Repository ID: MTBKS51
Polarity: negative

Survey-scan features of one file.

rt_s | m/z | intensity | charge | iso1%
71 | 344.028 | 9.8e1 | - | -
71 | 272.085 | 7.1e1 | 1 | 17
72 | 306.072 | 2.5e2 | 1 | 16
73 | 703.057 | 8.8e1 | - | -
75 | 137.007 | 5.0e1 | - | -
76 | 769.953 | 5.0e1 | - | -
78 | 820.994 | 5.0e1 | - | -
79 | 423.027 | 1.6e2 | - | -
79 | 818.996 | 8.9e1 | - | -
80 | 388.035 | 6.5e1 | - | -
80 | 337.071 | 5.8e1 | - | -
81 | 456.946 | 6.8e1 | - | -
81 | 740.032 | 5.2e1 | - | -
81 | 362.027 | 8.3e1 | - | -
82 | 755.004 | 2.1e3 | 1 | 27
82 | 1130.002 | 2.7e2 | 1 | 50
82 | 690.010 | 1.1e2 | - | -
82 | 274.988 | 1.0e2 | - | -
82 | 1151.999 | 9.6e1 | 1 | 46
82 | 1114.028 | 7.1e1 | - | -
82 | 1134.014 | 5.6e1 | - | -
82 | 358.590 | 3.7e2 | - | -
82 | 358.471 | 3.6e2 | - | -
82 | 1128.991 | 1.1e2 | - | -
82 | 868.925 | 6.4e1 | - | -
82 | 290.982 | 4.9e1 | - | -
83 | 259.012 | 1.6e2 | - | -
83 | 771.958 | 8.8e1 | 1 | 60
83 | 248.845 | 6.6e1 | - | -
83 | 1132.995 | 5.7e1 | - | -
84 | 1421.120 | 1.1e2 | - | -
84 | 439.976 | 6.7e1 | - | -
85 | 718.038 | 1.6e2 | - | -
85 | 1056.130 | 5.1e1 | - | -
85 | 1422.120 | 5.5e1 | - | -
85 | 195.031 | 4.8e1 | - | -
86 | 357.986 | 3.6e3 | - | -
86 | 1024.129 | 1.4e3 | 1 | 41
87 | 815.978 | 7.3e1 | - | -
87 | 272.085 | 1.2e2 | - | -
87 | 1423.113 | 6.8e1 | - | -
88 | 718.028 | 1.8e2 | - | -
88 | 1690.251 | 6.6e1 | 1 | 93
88 | 703.054 | 2.0e2 | 1 | 29
89 | 666.085 | 1.1e2 | 1 | 61
89 | 667.083 | 8.6e1 | 1 | 35
89 | 143.043 | 5.1e1 | - | -
89 | 306.071 | 4.1e2 | 1 | 18
89 | 665.102 | 2.0e2 | - | -
89 | 254.076 | 8.5e1 | - | -
89 | 720.022 | 4.9e1 | - | -
90 | 1077.051 | 6.1e1 | - | -
90 | 344.027 | 5.0e1 | - | -
90 | 457.955 | 7.6e1 | - | -
92 | 540.045 | 1.9e2 | 1 | 18
93 | 1021.120 | 1.9e2 | 1 | 34
93 | 388.040 | 8.6e1 | - | -
96 | 742.015 | 7.8e1 | - | -
97 | 692.008 | 4.8e1 | - | -
98 | 362.023 | 1.1e2 | 1 | 16
98 | 248.845 | 7.7e1 | - | -
98 | 227.021 | 7.3e1 | - | -
99 | 741.013 | 3.2e2 | - | -
99 | 868.939 | 8.2e1 | - | -
99 | 179.995 | 6.1e1 | - | -
99 | 759.006 | 8.6e1 | - | -
99 | 867.928 | 6.6e1 | - | -
100 | 758.997 | 8.0e1 | - | -
100 | 607.906 | 5.6e1 | - | -
100 | 195.031 | 9.7e1 | 1 | 8
100 | 849.926 | 5.2e1 | - | -
101 | 360.010 | 2.1e3 | - | -
101 | 717.049 | 7.2e2 | 1 | 28
101 | 259.008 | 3.5e2 | - | -
101 | 1100.044 | 9.5e1 | - | -
101 | 767.973 | 8.0e1 | - | -
101 | 607.897 | 6.7e1 | - | -
101 | 867.933 | 6.6e1 | - | -
101 | 1116.042 | 5.8e1 | 1 | 30
101 | 359.015 | 2.3e3 | - | -
101 | 358.593 | 1.2e3 | - | -
101 | 358.466 | 1.1e3 | - | -
101 | 769.960 | 8.3e2 | - | -
101 | 437.979 | 7.7e2 | 1 | 16
101 | 1130.001 | 6.1e2 | 1 | 57
101 | 1128.994 | 3.5e2 | - | -
101 | 739.031 | 3.0e2 | 1 | 27
101 | 358.312 | 2.8e2 | - | -
101 | 361.040 | 2.4e2 | - | -
101 | 161.984 | 2.3e2 | - | -
101 | 771.960 | 2.3e2 | - | -
101 | 116.016 | 2.1e2 | 1 | 7
101 | 274.986 | 2.0e2 | - | -
101 | 834.958 | 6.8e1 | - | -
101 | 691.008 | 6.3e1 | - | -
101 | 850.928 | 6.2e1 | - | -
101 | 520.078 | 6.1e1 | - | -
102 | 637.094 | 1.5e2 | 1 | 31
102 | 797.011 | 1.2e2 | - | -
102 | 362.029 | 1.1e2 | - | -
102 | 742.017 | 8.8e1 | - | -
102 | 868.926 | 7.4e1 | 1 | 55
102 | 195.973 | 7.1e1 | - | -
102 | 762.104 | 6.0e1 | - | -
102 | 1135.998 | 5.6e1 | - | -
102 | 278.068 | 5.0e1 | - | -
102 | 290.981 | 1.0e2 | - | -
102 | 1114.026 | 9.5e1 | - | -
102 | 241.001 | 8.8e1 | - | -
102 | 849.909 | 5.2e1 | - | -
103 | 770.966 | 2.4e2 | - | -
103 | 690.008 | 2.2e2 | - | -
103 | 357.673 | 7.9e1 | - | -
104 | 743.010 | 7.4e1 | - | -
104 | 772.955 | 8.1e1 | - | -
106 | 456.941 | 1.1e2 | - | -
109 | 137.006 | 5.0e1 | - | -
110 | 330.116 | 1.0e2 | - | -
112 | 390.046 | 7.2e1 | - | -
113 | 763.207 | 2.9e2 | 1 | 35
114 | 611.133 | 7.6e2 | 1 | 25
114 | 665.051 | 7.0e1 | - | -
114 | 180.064 | 6.8e1 | - | -
114 | 664.052 | 6.0e1 | - | -
114 | 649.094 | 4.8e1 | - | -
115 | 513.140 | 1.5e2 | - | -
116 | 326.105 | 5.1e1 | - | -
118 | 515.155 | 1.6e2 | 1 | 20
119 | 763.202 | 3.0e2 | 1 | 27
119 | 645.176 | 1.5e2 | 1 | 32
119 | 359.030 | 5.8e1 | - | -
121 | 647.192 | 1.5e2 | 1 | 31
121 | 450.052 | 6.4e1 | - | -
124 | 685.173 | 9.0e1 | - | -
126 | 645.173 | 1.3e2 | 1 | 29
129 | 358.023 | 1.6e2 | - | -
129 | 341.085 | 5.0e1 | - | -
131 | 340.121 | 1.1e2 | - | -
132 | 611.138 | 5.7e1 | - | -
133 | 303.068 | 6.1e1 | - | -
134 | 500.136 | 1.6e2 | - | -
135 | 362.027 | 8.0e1 | - | -
135 | 580.140 | 6.2e1 | - | -
138 | 372.028 | 1.8e3 | - | -
138 | 373.040 | 3.8e2 | - | -
138 | 374.035 | 3.0e2 | 1 | 16
139 | 536.108 | 2.4e2 | - | -
140 | 538.101 | 5.1e1 | - | -
144 | 464.066 | 4.3e2 | - | -
144 | 466.065 | 8.1e1 | - | -
144 | 137.006 | 5.5e1 | - | -
145 | 224.051 | 4.1e2 | 1 | 17
145 | 163.038 | 8.8e1 | - | -
146 | 208.057 | 1.9e2 | - | -
146 | 179.037 | 5.1e1 | - | -
147 | 341.087 | 2.1e2 | - | -
148 | 404.060 | 1.4e2 | - | -
148 | 303.071 | 1.1e2 | - | -
152 | 374.056 | 1.4e2 | - | -
152 | 309.060 | 1.1e2 | - | -
152 | 431.996 | 6.0e1 | - | -
153 | 374.051 | 2.1e2 | - | -
154 | 164.070 | 9.1e1 | 1 | 17
154 | 338.082 | 1.2e2 | - | -
154 | 624.007 | 8.5e1 | - | -
155 | 463.041 | 1.2e2 | 1 | 22
155 | 407.028 | 1.2e3 | - | -
155 | 408.021 | 1.1e3 | - | -
155 | 409.031 | 1.6e2 | - | -
155 | 479.036 | 1.3e2 | - | -
155 | 504.942 | 1.3e2 | - | -
155 | 410.028 | 9.2e1 | - | -
155 | 477.023 | 7.0e1 | - | -
156 | 422.019 | 5.2e2 | 1 | 15
156 | 358.025 | 7.6e1 | - | -
160 | 316.072 | 4.8e2 | - | -
160 | 684.051 | 2.7e2 | 1 | 59
160 | 414.988 | 1.2e2 | - | -
160 | 631.147 | 8.9e1 | - | -
160 | 459.994 | 8.3e1 | - | -
160 | 382.097 | 7.3e1 | - | -
160 | 152.009 | 5.5e1 | - | -
160 | 153.015 | 7.4e1 | - | -
160 | 588.035 | 7.2e1 | - | -
160 | 358.025 | 6.1e1 | - | -
161 | 374.053 | 4.8e2 | - | -
161 | 376.055 | 6.4e1 | - | -
161 | 322.091 | 4.9e1 | - | -
166 | 138.053 | 8.1e1 | 1 | 11
170 | 404.001 | 1.2e2 | - | -
172 | 478.075 | 1.9e3 | 1 | 24
172 | 197.044 | 9.9e1 | - | -
172 | 359.094 | 7.0e1 | - | -
173 | 315.068 | 1.6e2 | - | -
177 | 463.044 | 5.3e1 | - | -
177 | 447.106 | 5.0e1 | - | -
178 | 727.184 | 3.4e2 | - | -
179 | 386.053 | 3.2e2 | - | -
184 | 137.009 | 4.9e1 | - | -
188 | 420.042 | 1.4e2 | - | -
